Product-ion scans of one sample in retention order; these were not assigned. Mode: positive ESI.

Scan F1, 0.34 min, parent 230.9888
230.9901 (100), 212.0088 (25), 116.0687 (22), 155.0080 (11), 175.0112 (9), 128.0686 (8), 221.0110 (7), 213.1135 (7), 142.9993 (7), 144.0058 (7), 213.0157 (7), 216.0622 (7), 174.0338 (6), 184.0965 (6)

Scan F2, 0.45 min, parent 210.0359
210.0370 (100), 166.0447 (9), 200.0343 (7), 164.0407 (6), 198.0255 (6), 148.0808 (5), 157.9929 (5), 152.1182 (5), 166.0087 (5), 179.9935 (5), 149.0610 (5), 184.0599 (5), 85.0268 (4), 163.0219 (4)

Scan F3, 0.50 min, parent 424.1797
227.0898 (100), 167.0660 (48), 260.0557 (21), 177.0537 (15), 168.0736 (8), 136.0798 (7), 169.0764 (7), 228.0938 (7), 244.0157 (7), 251.1051 (7), 234.0748 (6), 323.0382 (6), 149.0563 (6), 199.0834 (6)

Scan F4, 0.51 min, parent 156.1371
156.1381 (100), 106.9901 (15), 139.0003 (15), 142.9894 (11), 114.9743 (10), 113.9596 (8), 131.9728 (8), 98.9736 (7), 145.0480 (7), 134.0396 (7), 141.0046 (7), 137.0228 (7), 125.0026 (6), 142.0800 (6)

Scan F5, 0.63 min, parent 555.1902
289.0880 (100), 203.0531 (13), 290.0919 (12), 185.0406 (3), 291.0867 (3), 127.0374 (3), 353.0466 (2), 241.0797 (2), 259.9863 (2), 339.0930 (2), 272.8958 (1), 292.0939 (1), 346.0409 (1), 163.0905 (1)

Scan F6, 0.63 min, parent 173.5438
171.0393 (100), 162.0375 (35), 150.0147 (22), 128.0228 (14), 139.0381 (11), 130.0187 (8), 132.0010 (7), 146.0096 (7), 148.0167 (7), 124.0185 (6), 124.9821 (6), 125.9590 (6), 129.0967 (6), 144.0040 (6)

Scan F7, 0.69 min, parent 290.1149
200.0844 (100), 290.1134 (62), 244.0702 (15), 141.0127 (8), 246.1232 (7), 274.0854 (7), 201.0833 (6), 202.1027 (5), 230.1093 (5), 143.0031 (5), 245.1293 (5), 251.0537 (4), 127.0423 (4), 116.0713 (4)

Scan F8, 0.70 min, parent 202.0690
202.0707 (100), 156.0660 (56), 184.0604 (27), 156.0425 (15), 114.0565 (12), 185.0484 (12), 86.9761 (7), 120.9528 (6), 123.0787 (5), 131.9699 (5), 151.9845 (5), 166.0328 (5), 116.0647 (5), 138.0461 (5)

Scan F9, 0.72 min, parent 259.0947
259.0967 (100), 217.0467 (17), 229.0495 (17), 252.9449 (14), 213.0874 (12), 213.0413 (10), 252.9703 (9), 205.0541 (9), 226.0615 (9), 227.0700 (8), 135.0316 (8), 188.0432 (8), 215.0337 (8), 189.0538 (7)

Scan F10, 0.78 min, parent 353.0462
353.0479 (100), 233.0269 (32), 351.2054 (18), 279.2109 (17), 183.2321 (12), 301.2044 (12), 347.2032 (12), 351.0567 (12), 351.3463 (12), 272.0007 (11), 178.0829 (11), 215.1084 (11), 284.9884 (11), 151.0380 (10)

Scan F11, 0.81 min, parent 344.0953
344.0937 (100), 138.0517 (44), 182.0392 (19), 139.0552 (10), 342.1094 (7), 183.0431 (6), 163.0675 (6), 116.0743 (4), 171.1381 (4), 192.9871 (4), 300.9774 (4), 318.1017 (4), 326.0171 (4), 284.8089 (3)

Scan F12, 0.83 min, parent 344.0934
344.0941 (100), 138.0516 (52), 182.0394 (17), 203.0520 (6), 270.7947 (6), 242.0934 (6), 264.0785 (6), 301.9962 (6), 139.0552 (6), 183.0424 (6), 210.1109 (5), 230.0126 (5), 306.3542 (5), 148.0374 (4)

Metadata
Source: Citrus sinensis
Mass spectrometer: maXis 4G
Preparation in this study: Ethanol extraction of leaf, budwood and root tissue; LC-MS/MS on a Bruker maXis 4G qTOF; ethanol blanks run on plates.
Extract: ethanol
Setting: orchard grove
Genotype: rootstock Sour Orange
Material: Budwood
Strain: Parson Brown scion
Health: Sick
Disease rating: 3
Project: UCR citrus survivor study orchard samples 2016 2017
